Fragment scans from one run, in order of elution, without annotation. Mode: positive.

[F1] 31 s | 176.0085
pic 76.997 intensité 687 / pic 86.003 intensité 1184 / pic 95.010 intensité 10000 / pic 95.999 intensité 402 / pic 98.996 intensité 919 / pic 104.016 intensité 1963 / pic 104.066 intensité 265 / pic 108.055 intensité 544 /
pic 116.006 intensité 1766 / pic 118.993 intensité 1194 / pic 125.006 intensité 653 / pic 134.017 intensité 687 / pic 146.004 intensité 949

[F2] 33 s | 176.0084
pic 86.005 intensité 1305 / pic 86.992 intensité 1472 / pic 95.009 intensité 10000 / pic 95.991 intensité 1252 / pic 101.074 intensité 369 / pic 104.014 intensité 3413 / pic 105.009 intensité 907 / pic 106.997 intensité 1089 /
pic 107.988 intensité 1005 / pic 110.985 intensité 944 / pic 115.981 intensité 1262 / pic 116.004 intensité 1940 / pic 125.012 intensité 3479 / pic 146.006 intensité 1987

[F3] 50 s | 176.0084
pic 86.002 intensité 1276 / pic 87.003 intensité 1357 / pic 87.993 intensité 1648 / pic 95.009 intensité 10000 / pic 95.995 intensité 1015 / pic 104.014 intensité 1439 / pic 105.003 intensité 2404 / pic 106.998 intensité 781 /
pic 108.986 intensité 1209 / pic 116.006 intensité 3174 / pic 122.875 intensité 510 / pic 125.010 intensité 2515

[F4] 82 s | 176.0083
pic 76.987 intensité 743 / pic 77.000 intensité 1111 / pic 77.986 intensité 677 / pic 79.026 intensité 526 / pic 86.004 intensité 3137 / pic 88.001 intensité 930 / pic 95.009 intensité 10000 / pic 95.114 intensité 486 /
pic 104.014 intensité 3447 / pic 116.005 intensité 1818 / pic 117.998 intensité 552 / pic 125.007 intensité 1124

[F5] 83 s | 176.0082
pic 86.000 intensité 5259 / pic 86.995 intensité 1024 / pic 95.008 intensité 10000 / pic 96.002 intensité 1846 / pic 104.015 intensité 2954 / pic 105.012 intensité 978 / pic 107.000 intensité 2040 / pic 108.010 intensité 1373 /
pic 109.987 intensité 1270 / pic 116.004 intensité 2449 / pic 117.002 intensité 1444 / pic 118.949 intensité 1069 / pic 125.013 intensité 2222 / pic 146.009 intensité 3335

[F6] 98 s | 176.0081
pic 76.999 intensité 1344 / pic 86.994 intensité 2101 / pic 94.993 intensité 1448 / pic 95.008 intensité 10000 / pic 95.035 intensité 587 / pic 96.010 intensité 2139 / pic 104.013 intensité 7090 / pic 106.998 intensité 987 /
pic 108.014 intensité 1517 / pic 116.012 intensité 1735 / pic 117.026 intensité 423 / pic 117.944 intensité 813 / pic 146.005 intensité 1959

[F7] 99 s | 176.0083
pic 77.991 intensité 878 / pic 78.986 intensité 554 / pic 86.006 intensité 1919 / pic 94.988 intensité 769 / pic 95.009 intensité 10000 / pic 95.994 intensité 1006 / pic 104.014 intensité 2754 / pic 105.012 intensité 470 /
pic 107.003 intensité 944 / pic 116.005 intensité 2106 / pic 116.125 intensité 912 / pic 118.000 intensité 657 / pic 125.012 intensité 2397 / pic 146.012 intensité 713

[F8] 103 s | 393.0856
pic 79.021 intensité 2283 / pic 97.028 intensité 1879 / pic 127.039 intensité 1085 / pic 143.035 intensité 718 / pic 153.018 intensité 10000 / pic 154.020 intensité 779 / pic 160.991 intensité 845 / pic 171.034 intensité 1639 /
pic 237.004 intensité 826 / pic 297.060 intensité 423 / pic 315.071 intensité 2634 / pic 315.169 intensité 671 / pic 316.163 intensité 1010

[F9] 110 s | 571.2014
pic 84.979 intensité 206 / pic 85.026 intensité 698 / pic 86.032 intensité 342 / pic 111.041 intensité 471 / pic 125.060 intensité 609 / pic 129.055 intensité 1512 / pic 153.054 intensité 2932 / pic 154.062 intensité 1471 /
pic 155.070 intensité 397 / pic 170.056 intensité 723 / pic 178.069 intensité 355 / pic 180.052 intensité 208 / pic 185.082 intensité 10000 / pic 186.087 intensité 256 / pic 191.069 intensité 233 / pic 194.052 intensité 456 /
pic 197.082 intensité 574 / pic 227.092 intensité 380 / pic 251.093 intensité 540 / pic 252.094 intensité 230 / pic 277.108 intensité 1450 / pic 295.119 intensité 570 / pic 313.125 intensité 674 / pic 331.140 intensité 676 /
pic 417.062 intensité 200

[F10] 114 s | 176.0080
pic 79.021 intensité 618 / pic 86.004 intensité 4038 / pic 86.991 intensité 705 / pic 92.072 intensité 822 / pic 95.009 intensité 10000 / pic 96.000 intensité 876 / pic 97.993 intensité 679 / pic 104.015 intensité 2002 /
pic 105.017 intensité 1016 / pic 116.006 intensité 2260 / pic 117.003 intensité 1110 / pic 117.058 intensité 1133 / pic 118.947 intensité 344 / pic 125.011 intensité 2009 / pic 146.009 intensité 715 / pic 154.972 intensité 695

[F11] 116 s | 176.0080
pic 76.996 intensité 721 / pic 77.994 intensité 788 / pic 86.002 intensité 2661 / pic 86.993 intensité 2357 / pic 88.991 intensité 625 / pic 95.010 intensité 10000 / pic 95.134 intensité 466 / pic 95.997 intensité 810 /
pic 97.004 intensité 1215 / pic 97.995 intensité 880 / pic 100.936 intensité 536 / pic 104.013 intensité 7075 / pic 108.003 intensité 861 / pic 109.988 intensité 606 / pic 110.029 intensité 523 / pic 116.005 intensité 6113 /
pic 118.948 intensité 514 / pic 125.008 intensité 3467 / pic 138.972 intensité 590 / pic 146.007 intensité 1410

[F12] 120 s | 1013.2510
pic 283.065 intensité 353 / pic 287.066 intensité 284 / pic 299.053 intensité 6133 / pic 300.055 intensité 1460 / pic 313.073 intensité 519 / pic 325.066 intensité 844 / pic 327.048 intensité 290 / pic 329.065 intensité 8418 /
pic 330.072 intensité 1482 / pic 337.063 intensité 301 / pic 339.090 intensité 1102 / pic 349.066 intensité 371 / pic 353.064 intensité 2812 / pic 354.072 intensité 340 / pic 365.064 intensité 820 / pic 377.062 intensité 323 /
pic 383.077 intensité 2184 / pic 395.081 intensité 1735 / pic 396.085 intensité 438 / pic 413.085 intensité 2396 / pic 414.096 intensité 524 / pic 415.110 intensité 371 / pic 431.099 intensité 2893 / pic 432.105 intensité 396 /
pic 433.116 intensité 381 / pic 434.126 intensité 318 / pic 449.109 intensité 10000 / pic 450.112 intensité 2598

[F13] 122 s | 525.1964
pic 79.021 intensité 10000 / pic 80.020 intensité 466 / pic 85.029 intensité 439 / pic 97.028 intensité 733 / pic 115.043 intensité 2314 / pic 116.982 intensité 514 / pic 120.080 intensité 529 / pic 123.043 intensité 502 /
pic 127.039 intensité 905 / pic 133.051 intensité 1561 / pic 135.081 intensité 5688 / pic 145.029 intensité 403 / pic 145.051 intensité 602 / pic 161.079 intensité 439 / pic 165.089 intensité 394 / pic 177.054 intensité 461 /
pic 187.033 intensité 568 / pic 193.053 intensité 471 / pic 203.105 intensité 443 / pic 249.108 intensité 464 / pic 267.126 intensité 1016 / pic 268.070 intensité 520 / pic 291.189 intensité 425 / pic 294.110 intensité 436 /
pic 339.098 intensité 432 / pic 371.776 intensité 507 / pic 427.184 intensité 448 / pic 505.072 intensité 428

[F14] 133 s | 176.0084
pic 86.002 intensité 1694 / pic 86.027 intensité 533 / pic 86.996 intensité 1896 / pic 95.010 intensité 10000 / pic 96.002 intensité 3931 / pic 98.118 intensité 668 / pic 104.014 intensité 5107 / pic 109.989 intensité 1248 /
pic 116.007 intensité 4248 / pic 118.937 intensité 936 / pic 125.012 intensité 289 / pic 138.904 intensité 882 / pic 146.009 intensité 4019

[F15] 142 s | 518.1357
pic 79.022 intensité 885 / pic 85.027 intensité 532 / pic 87.044 intensité 530 / pic 97.098 intensité 556 / pic 107.049 intensité 4338 / pic 131.056 intensité 611 / pic 153.053 intensité 1226 / pic 191.010 intensité 473 /
pic 207.108 intensité 672 / pic 209.022 intensité 568 / pic 210.112 intensité 455 / pic 227.022 intensité 925 / pic 245.032 intensité 997 / pic 246.241 intensité 546 / pic 259.099 intensité 4102 / pic 271.214 intensité 540 /
pic 280.033 intensité 522 / pic 297.047 intensité 2192 / pic 309.142 intensité 1281 / pic 315.054 intensité 9927 / pic 319.039 intensité 443 / pic 333.066 intensité 10000 / pic 334.071 intensité 1301 / pic 337.053 intensité 434 /
pic 343.105 intensité 503 / pic 374.722 intensité 615 / pic 375.054 intensité 913 / pic 459.096 intensité 2605

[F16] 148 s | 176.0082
pic 76.981 intensité 1100 / pic 76.997 intensité 1148 / pic 77.989 intensité 1116 / pic 86.004 intensité 5474 / pic 86.991 intensité 1047 / pic 95.009 intensité 10000 / pic 95.867 intensité 622 / pic 96.002 intensité 1770 /
pic 104.014 intensité 9136 / pic 116.004 intensité 2291 / pic 118.951 intensité 1361 / pic 125.010 intensité 5220 / pic 126.010 intensité 1223 / pic 126.830 intensité 643 / pic 146.006 intensité 2754 / pic 152.979 intensité 851

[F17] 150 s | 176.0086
pic 76.998 intensité 1359 / pic 77.990 intensité 701 / pic 86.004 intensité 2220 / pic 86.996 intensité 2128 / pic 87.991 intensité 406 / pic 95.008 intensité 10000 / pic 95.099 intensité 720 / pic 95.998 intensité 1560 /
pic 97.000 intensité 512 / pic 104.016 intensité 4497 / pic 116.006 intensité 1219 / pic 120.954 intensité 329 / pic 125.011 intensité 681 / pic 146.008 intensité 647

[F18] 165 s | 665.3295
pic 147.042 intensité 470 / pic 153.129 intensité 286 / pic 163.041 intensité 261 / pic 175.039 intensité 10000 / pic 176.043 intensité 1237 / pic 245.115 intensité 318 / pic 315.161 intensité 2385 / pic 316.158 intensité 564

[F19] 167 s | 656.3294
pic 107.090 intensité 484 / pic 157.076 intensité 342 / pic 169.075 intensité 327 / pic 175.040 intensité 2053 / pic 183.087 intensité 417 / pic 185.071 intensité 1727 / pic 195.093 intensité 757 / pic 204.112 intensité 295 /
pic 225.062 intensité 455 / pic 232.191 intensité 315 / pic 239.081 intensité 659 / pic 255.098 intensité 1570 / pic 256.107 intensité 10000 / pic 257.109 intensité 2142 / pic 258.116 intensité 360 / pic 268.106 intensité 2379 /
pic 269.111 intensité 491 / pic 297.149 intensité 595 / pic 315.160 intensité 623 / pic 324.171 intensité 4922 / pic 325.172 intensité 1107 / pic 333.163 intensité 309 / pic 365.996 intensité 302 / pic 368.990 intensité 293 /
pic 418.183 intensité 381 / pic 450.052 intensité 589 / pic 478.048 intensité 887 / pic 479.010 intensité 345

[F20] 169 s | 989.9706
pic 147.044 intensité 2228 / pic 185.068 intensité 625 / pic 255.099 intensité 350 / pic 256.108 intensité 10000 / pic 257.111 intensité 1396 / pic 268.107 intensité 817 / pic 324.173 intensité 1459 / pic 330.074 intensité 295 /
pic 343.148 intensité 695 / pic 343.651 intensité 352 / pic 346.153 intensité 2961 / pic 362.121 intensité 595 / pic 380.127 intensité 2115 / pic 398.137 intensité 9688 / pic 399.138 intensité 2131 / pic 400.143 intensité 341 /
pic 455.134 intensité 499 / pic 504.728 intensité 1177 / pic 505.229 intensité 644 / pic 513.734 intensité 1379 / pic 514.231 intensité 869 / pic 617.215 intensité 687 / pic 666.311 intensité 2710 / pic 666.812 intensité 3118 /
pic 667.315 intensité 961 / pic 685.286 intensité 2861 / pic 686.290 intensité 1193 / pic 687.289 intensité 485

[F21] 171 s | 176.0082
pic 76.999 intensité 1003 / pic 86.002 intensité 2457 / pic 87.992 intensité 710 / pic 95.008 intensité 10000 / pic 95.034 intensité 570 / pic 95.997 intensité 1447 / pic 104.014 intensité 2086 / pic 109.990 intensité 750 /
pic 116.006 intensité 2244 / pic 125.007 intensité 2920 / pic 138.972 intensité 350 / pic 155.014 intensité 437

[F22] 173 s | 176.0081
pic 77.001 intensité 1133 / pic 79.966 intensité 903 / pic 86.003 intensité 3000 / pic 86.993 intensité 2915 / pic 87.989 intensité 1016 / pic 95.010 intensité 10000 / pic 95.998 intensité 4531 / pic 97.007 intensité 1483 /
pic 104.015 intensité 8140 / pic 107.002 intensité 1985 / pic 113.024 intensité 1102 / pic 116.007 intensité 6372 / pic 125.011 intensité 2871

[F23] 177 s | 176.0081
pic 74.973 intensité 386 / pic 76.997 intensité 1168 / pic 77.987 intensité 279 / pic 85.940 intensité 459 / pic 86.004 intensité 676 / pic 86.993 intensité 2062 / pic 95.009 intensité 10000 / pic 95.034 intensité 348 /
pic 95.115 intensité 355 / pic 95.997 intensité 1168 / pic 100.981 intensité 569 / pic 104.013 intensité 3433 / pic 107.991 intensité 426 / pic 109.023 intensité 424 / pic 109.985 intensité 573 / pic 113.019 intensité 508 /
pic 116.006 intensité 1626 / pic 117.999 intensité 478 / pic 125.014 intensité 1536 / pic 127.005 intensité 506 / pic 129.007 intensité 485 / pic 135.002 intensité 275 / pic 146.005 intensité 1302

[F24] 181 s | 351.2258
pic 79.025 intensité 636 / pic 82.066 intensité 2073 / pic 94.063 intensité 1344 / pic 95.084 intensité 538 / pic 108.083 intensité 1490 / pic 123.112 intensité 546 / pic 130.085 intensité 549 / pic 136.073 intensité 595 /
pic 145.091 intensité 639 / pic 150.129 intensité 10000 / pic 151.132 intensité 1119 / pic 161.930 intensité 830 / pic 174.129 intensité 765 / pic 183.119 intensité 800 / pic 192.139 intensité 6133 / pic 207.111 intensité 601 /
pic 216.060 intensité 595 / pic 220.133 intensité 819 / pic 228.055 intensité 516 / pic 242.113 intensité 609 / pic 243.810 intensité 524 / pic 249.984 intensité 795 / pic 263.210 intensité 565 / pic 264.216 intensité 505 /
pic 281.796 intensité 631 / pic 284.116 intensité 516 / pic 309.220 intensité 2122 / pic 351.226 intensité 887

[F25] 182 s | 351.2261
pic 79.022 intensité 973 / pic 80.077 intensité 964 / pic 82.066 intensité 5859 / pic 94.064 intensité 3884 / pic 95.068 intensité 554 / pic 121.081 intensité 702 / pic 124.075 intensité 2546 / pic 136.075 intensité 461 /
pic 150.127 intensité 10000 / pic 151.134 intensité 533 / pic 156.096 intensité 520 / pic 162.017 intensité 833 / pic 192.117 intensité 927 / pic 192.140 intensité 7739 / pic 193.145 intensité 647 / pic 198.046 intensité 474 /
pic 202.099 intensité 550 / pic 220.137 intensité 1548 / pic 221.057 intensité 436 / pic 229.083 intensité 698 / pic 240.064 intensité 821 / pic 242.804 intensité 377 / pic 253.012 intensité 1078 / pic 263.210 intensité 1958 /
pic 273.185 intensité 453 / pic 274.149 intensité 596 / pic 309.210 intensité 2064 / pic 312.128 intensité 1015

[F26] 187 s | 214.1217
pic 74.979 intensité 359 / pic 76.983 intensité 412 / pic 76.999 intensité 513 / pic 86.003 intensité 3391 / pic 86.993 intensité 776 / pic 94.986 intensité 285 / pic 95.009 intensité 10000 / pic 95.984 intensité 584 /
pic 96.005 intensité 387 / pic 104.015 intensité 3914 / pic 105.012 intensité 331 / pic 107.000 intensité 490 / pic 115.054 intensité 339 / pic 116.006 intensité 3887 / pic 116.995 intensité 387 / pic 118.000 intensité 500 /
pic 125.011 intensité 2013 / pic 137.002 intensité 590 / pic 143.079 intensité 544 / pic 146.008 intensité 2549 / pic 167.074 intensité 404 / pic 179.946 intensité 290 / pic 180.080 intensité 751 / pic 181.090 intensité 1331 /
pic 182.094 intensité 382 / pic 184.114 intensité 453 / pic 196.113 intensité 1311 / pic 198.094 intensité 329

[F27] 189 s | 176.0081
pic 74.979 intensité 883 / pic 79.024 intensité 677 / pic 80.011 intensité 632 / pic 86.006 intensité 3481 / pic 86.993 intensité 1168 / pic 87.037 intensité 655 / pic 95.009 intensité 10000 / pic 104.014 intensité 6782 /
pic 104.952 intensité 406 / pic 107.000 intensité 570 / pic 107.991 intensité 671 / pic 108.016 intensité 449 / pic 109.990 intensité 669 / pic 116.003 intensité 4185 / pic 118.028 intensité 547 / pic 146.008 intensité 1696

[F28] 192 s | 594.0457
pic 291.002 intensité 818 / pic 306.034 intensité 2202 / pic 307.036 intensité 2505 / pic 321.049 intensité 1783 / pic 333.019 intensité 3306 / pic 334.024 intensité 1013 / pic 335.015 intensité 1449 / pic 337.944 intensité 1072 /
pic 348.965 intensité 872 / pic 350.953 intensité 895 / pic 351.030 intensité 905 / pic 362.994 intensité 869 / pic 365.047 intensité 1636 / pic 380.996 intensité 2454 / pic 382.007 intensité 1333 / pic 382.999 intensité 2119 /
pic 383.984 intensité 2246 / pic 384.999 intensité 1111 / pic 390.022 intensité 1437 / pic 394.046 intensité 1017 / pic 396.957 intensité 953 / pic 397.982 intensité 1202 / pic 399.014 intensité 5396 / pic 400.008 intensité 960 /
pic 402.021 intensité 9731 / pic 403.024 intensité 10000 / pic 404.022 intensité 1520 / pic 438.970 intensité 1724

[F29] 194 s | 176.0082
pic 76.997 intensité 1697 / pic 77.988 intensité 595 / pic 78.996 intensité 605 / pic 86.002 intensité 403 / pic 95.007 intensité 10000 / pic 95.997 intensité 797 / pic 104.013 intensité 7505 / pic 107.000 intensité 828 /
pic 116.003 intensité 3711 / pic 125.014 intensité 1874 / pic 137.000 intensité 704 / pic 137.146 intensité 633 / pic 146.003 intensité 2202 / pic 147.004 intensité 821 / pic 170.998 intensité 776

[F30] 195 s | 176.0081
pic 76.998 intensité 490 / pic 77.884 intensité 477 / pic 86.002 intensité 2769 / pic 86.991 intensité 488 / pic 87.926 intensité 555 / pic 87.997 intensité 650 / pic 95.008 intensité 10000 / pic 95.076 intensité 483 /
pic 96.004 intensité 958 / pic 97.003 intensité 488 / pic 97.978 intensité 241 / pic 97.995 intensité 760 / pic 104.013 intensité 2072 / pic 116.006 intensité 4573 / pic 125.010 intensité 1163 / pic 138.972 intensité 346

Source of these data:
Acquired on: Maxis II HD Bruker q-TOF
Preparation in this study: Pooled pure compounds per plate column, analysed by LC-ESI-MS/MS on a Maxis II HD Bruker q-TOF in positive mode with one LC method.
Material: (3S,6Z)-3-methyl-6-[[2-(2-methylbut-3-en-2-yl)-1H-indol-3-yl]methylidene]piperazine-2,5-dione
Run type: standard
Title: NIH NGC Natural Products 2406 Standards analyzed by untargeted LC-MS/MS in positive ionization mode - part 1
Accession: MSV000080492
